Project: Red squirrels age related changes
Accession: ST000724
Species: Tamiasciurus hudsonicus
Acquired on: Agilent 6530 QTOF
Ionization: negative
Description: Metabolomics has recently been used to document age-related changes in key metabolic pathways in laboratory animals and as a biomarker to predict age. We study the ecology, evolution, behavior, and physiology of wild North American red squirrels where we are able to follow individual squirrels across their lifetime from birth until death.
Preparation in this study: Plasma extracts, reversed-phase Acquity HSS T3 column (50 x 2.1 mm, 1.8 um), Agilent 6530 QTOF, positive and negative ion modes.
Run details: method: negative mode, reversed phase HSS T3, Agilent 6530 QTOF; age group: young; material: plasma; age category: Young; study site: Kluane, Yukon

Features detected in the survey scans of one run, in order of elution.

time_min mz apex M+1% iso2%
24.03 138.894 2.5e3 - -
24.04 231.932 5.1e3 - -
24.04 898.561 4.0e3 67 30
24.06 883.540 6.6e3 52 -
24.06 951.524 2.4e3 51 34
24.06 802.550 2.2e3 35 -
24.06 873.514 2.1e3 - -
24.07 805.528 4.6e3 51 41
24.08 659.513 1.0e4 39 8
24.08 833.517 6.0e3 - -
24.08 580.496 3.5e3 37 -
24.08 820.569 3.1e3 60 -
24.08 836.544 3.0e3 46 -
24.08 681.531 1.6e3 40 -
24.09 720.518 7.6e3 41 15
24.09 687.543 2.4e3 39 -
24.10 834.519 3.3e3 - -
24.10 877.530 2.9e3 54 -
24.11 507.273 2.7e3 - -
24.12 786.512 2.7e3 56 -
24.12 864.534 2.2e3 60 43
24.13 942.545 2.6e3 71 20
24.14 710.593 2.8e3 53 -
24.14 362.945 2.6e3 28 -
24.14 880.532 2.5e3 62 -
24.14 163.899 2.0e3 - -
24.14 590.490 1.9e3 40 37
24.14 119.908 1.7e3 - -
24.15 600.521 5.3e3 48 11
24.15 986.534 3.4e3 73 -
24.15 908.518 2.7e3 56 51
24.15 161.045 1.9e3 - -
24.17 856.536 1.7e3 - -
24.18 491.360 8.5e3 42 17
24.18 788.975 9.1e3 20 -
24.19 512.281 5.6e3 43 13
24.19 568.495 3.5e3 31 -
24.19 439.251 2.0e3 - -
24.19 559.474 1.8e3 48 -
24.20 468.255 1.1e4 37 12
24.20 781.586 8.3e3 45 47
24.20 469.258 4.9e3 28 -
24.20 701.642 2.7e3 48 -
24.20 385.332 2.5e3 - -
24.20 526.260 1.6e3 - -
24.20 785.687 1.6e3 - -
24.21 487.260 7.6e3 26 41
24.22 712.492 1.1e4 49 15
24.23 790.521 1.1e4 47 44
24.23 806.501 1.7e3 - -
24.24 868.533 9.3e3 47 17
24.25 858.506 2.3e3 55 42
24.26 841.556 2.5e3 62 -
24.26 936.518 2.5e3 56 24
24.27 838.559 2.8e3 50 -
24.28 365.342 5.4e3 28 -
24.28 962.536 3.7e3 62 22
24.28 163.898 2.9e3 - -
24.28 538.298 2.7e3 56 -
24.28 884.521 2.7e3 - -
24.28 119.908 2.6e3 - -
24.28 348.947 2.2e3 - -
24.28 451.379 1.8e3 - -
24.28 776.546 9.1e3 48 16
24.28 173.957 5.7e3 - -
24.29 814.561 5.1e3 52 -
24.29 362.946 3.5e3 31 -
24.29 956.519 1.8e3 49 27
24.30 203.972 2.5e3 24 -
24.31 741.537 2.0e3 - -
24.33 732.498 2.0e3 50 -
24.33 840.534 1.2e4 52 46
24.33 477.305 1.6e3 - -
24.34 900.574 2.0e3 56 31
24.35 876.576 1.1e4 56 19
24.35 986.536 2.1e3 - -
24.35 831.507 1.7e3 - -
24.36 761.582 6.2e3 - -
24.38 912.511 1.9e3 60 28
24.38 770.513 7.5e3 55 -
24.40 750.514 1.7e3 - -
24.41 708.499 3.2e3 46 -
24.45 772.531 3.5e3 66 -
24.48 876.578 6.9e3 56 -
24.48 889.541 1.6e3 - -
24.48 696.498 6.4e3 41 18
24.48 722.514 5.5e3 49 14
24.48 726.512 2.6e3 46 -
24.48 752.526 1.6e3 49 -
24.49 572.482 5.4e3 40 39
24.49 814.561 5.3e3 55 -
24.49 816.547 3.2e3 - -
24.49 726.507 2.9e3 42 -
24.50 870.549 1.0e4 49 17
24.52 173.927 8.3e3 - -
24.52 836.581 3.2e3 46 19
24.52 837.583 1.6e3 37 -
24.53 788.975 2.4e3 - -
24.53 710.514 2.1e3 58 19
24.53 938.523 1.9e3 62 23
24.54 920.563 8.4e3 56 18
24.54 353.342 3.1e3 27 -
24.55 776.526 3.9e3 49 -
24.56 790.555 4.5e3 45 -
24.56 832.518 2.9e3 - -
24.56 912.468 1.8e3 53 -
24.59 914.519 2.0e3 - -
24.63 218.953 2.0e3 - -
24.63 558.303 1.7e3 51 -
24.64 864.576 3.9e3 56 -
24.64 174.954 4.3e3 - -
24.64 964.550 1.9e3 63 28
24.66 526.273 2.4e3 - -
24.67 687.545 7.3e3 47 11
24.67 920.564 5.2e3 53 -
24.67 598.499 3.3e3 46 40
24.67 527.280 1.7e3 - -
24.68 814.540 8.6e3 58 -
24.68 421.227 6.8e3 28 -
24.68 808.516 4.9e3 51 -
24.68 793.550 3.9e3 44 -
24.68 98.939 3.7e3 - -
24.68 221.946 3.3e3 - -
24.68 835.562 2.9e3 - -
24.68 513.283 1.7e3 - -
24.69 861.551 7.2e3 52 23
24.69 843.565 6.5e3 - -
24.69 102.935 3.5e3 - -
24.69 789.549 3.4e3 - -
24.69 128.950 3.2e3 - -
24.69 788.527 2.8e3 - -
24.69 488.279 2.8e3 - -
24.69 621.305 2.7e3 28 -
24.69 148.930 2.4e3 - -
24.69 101.024 2.4e3 - -
24.69 225.061 2.3e3 - -
24.69 393.169 2.2e3 - -
24.69 798.596 2.2e3 69 -
24.69 194.924 2.2e3 - -
24.69 714.509 2.1e3 - -
24.69 739.508 2.0e3 - -
24.69 800.554 2.0e3 79 -
24.69 850.566 1.9e3 - -
24.69 142.929 1.7e3 - -
24.69 483.274 1.1e4 27 97
24.69 885.551 1.1e4 58 -
24.69 116.929 9.6e3 - -
24.69 736.526 6.1e3 45 -
24.69 486.277 6.1e3 - -
24.69 307.194 5.4e3 20 14
24.69 883.538 5.0e3 - -
24.69 192.929 5.0e3 - -
24.69 337.204 5.0e3 22 -
24.69 179.056 5.0e3 12 -
24.69 507.272 3.6e3 28 -
24.69 255.233 3.6e3 - -
24.69 283.263 3.5e3 - -
24.69 362.237 3.5e3 - -
24.69 911.566 3.4e3 73 -
24.69 455.268 3.1e3 28 -
24.69 845.550 3.0e3 - -
24.69 110.976 2.9e3 - -
24.69 487.286 2.5e3 - -
24.69 351.251 2.3e3 25 -
24.69 391.288 2.1e3 33 -
24.69 447.254 2.0e3 - -
24.69 403.176 1.9e3 - -
24.69 557.456 1.9e3 52 -
24.69 190.929 1.8e3 - -
24.69 281.246 1.7e3 - -
24.70 710.513 7.9e3 46 -
24.70 982.991 6.9e3 23 -
24.70 657.474 6.8e3 46 16
24.70 478.295 4.0e3 29 -
24.70 912.458 3.8e3 - -
24.70 760.529 2.9e3 62 94
24.70 411.242 2.4e3 22 -
24.70 323.220 2.4e3 - -
24.70 149.994 2.4e3 - -
24.70 233.029 2.3e3 - -
24.70 136.895 2.1e3 - -
24.70 531.273 1.9e3 53 -
24.70 647.446 1.9e3 44 46
24.70 859.536 1.9e3 72 -
24.70 386.236 1.8e3 29 -
24.70 341.200 1.7e3 - -
24.70 293.179 1.6e3 - -
24.71 870.447 3.9e3 - -
24.71 868.565 2.4e3 57 74
24.71 566.248 2.1e3 32 36
24.71 916.620 1.9e3 70 -
24.71 530.273 1.7e3 - -
24.71 691.535 1.7e3 - -
24.72 574.498 7.6e3 39 43
24.72 340.203 4.8e3 - -
24.72 562.296 4.1e3 36 -
24.72 134.892 4.0e3 - -
24.72 512.281 3.0e3 - -
24.72 872.450 2.3e3 53 -
24.72 311.170 2.0e3 27 -
24.72 858.531 1.9e3 - -
24.72 763.559 1.8e3 - -
24.72 509.291 1.7e3 - -
24.73 504.251 2.8e3 41 41
24.73 836.576 2.7e3 56 36
24.73 906.595 2.5e3 72 -
24.73 552.269 1.7e3 46 36
24.74 738.623 5.9e3 48 -
24.74 908.572 4.8e3 55 24
24.74 134.865 3.1e3 - -
24.74 628.552 3.8e3 33 12
24.74 520.910 2.3e3 - -
24.75 846.553 3.3e3 46 -
24.77 884.562 7.3e3 - -
24.77 922.576 3.9e3 51 -
24.77 132.868 2.6e3 - -
24.77 159.947 1.9e3 - -
24.78 806.549 5.4e3 56 -
24.78 115.956 1.6e3 - -
24.79 698.513 7.4e3 48 -
24.79 218.954 3.1e3 26 -
24.79 656.885 1.6e3 - -
24.81 820.550 6.0e3 - -
24.82 596.526 4.3e3 42 15
24.82 736.530 3.3e3 59 -
24.82 147.927 1.8e3 - -
24.83 914.526 1.9e3 68 -
24.85 801.612 4.9e3 - -
24.87 760.528 5.7e3 50 -
24.87 862.582 3.6e3 58 -
24.87 874.563 1.8e3 - -
24.88 788.580 5.5e3 53 -
24.90 890.526 2.9e3 61 28
24.90 778.544 2.7e3 - -
24.91 700.528 7.8e3 50 14
24.91 515.289 7.8e3 31 47
24.91 754.544 1.7e3 - -
24.92 837.648 5.0e3 - -
24.93 467.286 2.4e3 - -
24.93 757.705 1.9e3 52 -
24.94 540.313 7.7e3 40 13
24.94 940.548 2.4e3 49 -
24.94 468.289 1.9e3 37 106
24.94 934.534 1.6e3 40 -
24.96 231.931 2.4e3 - -
24.97 736.528 5.6e3 52 22
24.98 906.587 4.7e3 66 20
24.98 964.539 1.7e3 55 48
24.99 217.952 1.1e4 - -
24.99 946.579 8.0e3 54 23
24.99 868.565 7.7e3 56 46
24.99 906.582 4.1e3 74 -
24.99 159.947 1.6e3 - -
24.99 836.582 2.1e3 50 -
24.99 163.898 1.9e3 - -
24.99 119.909 1.6e3 - -
25.00 818.548 2.6e3 48 -
25.00 859.539 2.1e3 48 -
25.00 843.596 1.7e3 - -
25.00 362.946 1.6e3 32 -
25.02 814.598 8.7e3 50 20
25.02 820.562 6.5e3 47 41
25.02 898.578 5.2e3 52 26
25.02 789.611 2.0e3 - -
25.02 866.593 1.9e3 62 -
25.04 922.580 5.9e3 56 -
25.04 649.459 1.7e3 - -
25.04 712.529 1.7e3 44 -
25.05 774.545 7.4e3 49 -
25.05 659.490 5.4e3 42 16
25.05 780.556 3.6e3 48 17
25.05 778.540 2.9e3 57 -
25.05 940.535 2.2e3 55 -
25.08 736.529 7.2e3 47 -
25.08 858.602 1.8e3 - -
25.12 738.542 5.0e3 55 -
25.13 762.543 5.1e3 49 22
25.14 816.556 2.1e3 58 -
25.15 712.529 2.3e3 50 -
25.16 714.542 1.8e3 48 -
25.17 890.473 1.7e3 66 56
25.18 916.539 3.0e3 66 32
25.19 780.557 3.4e3 56 20
25.19 810.529 3.0e3 45 -
25.19 834.587 2.0e3 - -
25.20 600.513 4.9e3 45 38
25.20 836.579 2.0e3 51 -
25.20 842.584 1.6e3 66 -
25.22 845.575 2.3e3 - -
25.22 859.534 2.0e3 - -
25.23 794.567 3.2e3 44 -
25.23 922.578 3.0e3 56 -
25.23 826.590 1.9e3 45 -
25.24 870.582 2.3e3 71 74
25.24 415.225 2.1e3 26 -
25.24 764.577 1.8e3 45 -
25.24 792.554 5.2e3 51 -
25.24 888.564 4.3e3 41 32
25.24 948.590 2.5e3 65 40
25.25 966.563 2.7e3 66 29
25.26 174.954 4.2e3 - -
25.28 700.528 2.1e3 54 -
25.29 886.576 4.0e3 - -
25.29 808.564 3.0e3 53 -
25.30 859.587 2.5e3 - -
25.32 203.972 2.5e3 - -
25.32 900.573 1.6e3 - -
25.33 362.946 3.4e3 29 12
25.34 814.597 7.3e3 46 15
25.34 864.612 5.8e3 59 17
25.34 153.869 1.7e3 - -
25.34 862.590 3.7e3 55 -
25.34 231.931 3.4e3 - -
25.34 882.597 2.0e3 - -
25.35 348.953 1.9e3 31 -
25.36 726.545 1.1e4 43 13
25.36 840.611 3.0e3 58 -
25.36 794.540 2.3e3 46 -
25.37 868.608 8.7e3 56 -
25.37 134.892 3.3e3 - -
25.37 842.539 3.0e3 60 -
25.37 936.594 2.0e3 55 -
25.38 381.374 1.9e3 - -
25.39 859.589 3.7e3 - -
25.39 780.566 2.9e3 50 41
25.39 860.564 1.7e3 - -
25.40 992.579 2.8e3 - -
25.40 102.941 1.8e3 - -
25.41 675.475 3.3e3 48 42
25.41 85.947 1.6e3 - -
25.42 803.629 1.1e4 50 19
25.42 685.506 4.3e3 50 15
25.42 159.947 2.6e3 - -
25.42 509.289 2.2e3 - -
25.42 849.580 2.0e3 - -
25.43 174.952 4.4e3 - -
25.44 768.555 6.6e3 49 17
25.44 147.927 2.1e3 - -
25.44 115.956 1.7e3 - -
25.44 870.583 6.3e3 63 55
25.45 948.596 6.9e3 56 19
25.45 636.558 6.5e3 44 11
25.46 838.597 7.9e3 49 -
25.47 661.505 4.3e3 48 15
25.47 753.557 3.1e3 28 -
25.47 860.557 2.2e3 67 -
25.47 626.528 2.0e3 - -
25.47 906.587 1.6e3 - -
25.49 846.582 8.7e3 54 47
25.49 651.476 4.8e3 50 43
25.49 942.554 3.1e3 62 -
25.50 924.595 1.2e4 50 20
25.51 818.534 5.4e3 53 -
25.52 174.954 4.1e3 - -
25.53 936.592 2.8e3 50 -
25.53 914.568 2.2e3 45 -
25.53 874.579 2.1e3 56 -
25.54 806.591 8.5e3 47 -
25.54 864.611 5.5e3 54 -
25.54 860.556 1.7e3 - -
25.55 855.594 1.6e3 - -
25.55 932.598 1.6e3 - -
25.56 814.596 1.9e3 57 -
25.57 656.583 2.0e3 34 -
25.57 102.941 2.0e3 - -
25.58 726.545 1.1e4 42 -
25.59 153.868 2.6e3 - -
25.59 902.562 2.2e3 56 -
25.59 794.536 2.0e3 42 -
25.59 930.543 1.8e3 - -
25.59 646.554 1.7e3 - -
25.59 912.588 6.3e3 48 30
25.59 834.576 4.3e3 48 51
25.59 980.574 2.2e3 58 -
25.60 173.958 4.6e3 - -
25.61 207.924 1.8e3 - -
25.61 388.253 1.7e3 - -
25.61 906.606 1.7e3 - -
25.62 866.625 2.6e3 48 -
25.62 341.201 2.2e3 - -
25.63 131.046 2.1e3 - -
25.63 155.866 1.7e3 - -
25.64 831.593 4.4e3 - -
25.64 927.559 1.6e3 - -
25.65 908.601 8.3e3 57 17
25.65 898.576 2.7e3 74 -
25.65 976.586 2.7e3 59 23
25.66 888.560 2.4e3 - -
25.66 614.527 2.3e3 47 42
25.66 651.477 2.3e3 - -
25.67 614.531 1.9e3 58 52
25.68 624.558 3.2e3 42 -
25.69 820.551 5.7e3 59 -
25.69 829.641 2.5e3 - -
25.69 852.489 2.0e3 64 -
25.72 102.940 2.0e3 - -
25.72 802.572 1.9e3 49 49
25.73 825.581 3.3e3 - -
25.73 147.927 2.5e3 - -
25.73 159.946 2.3e3 - -
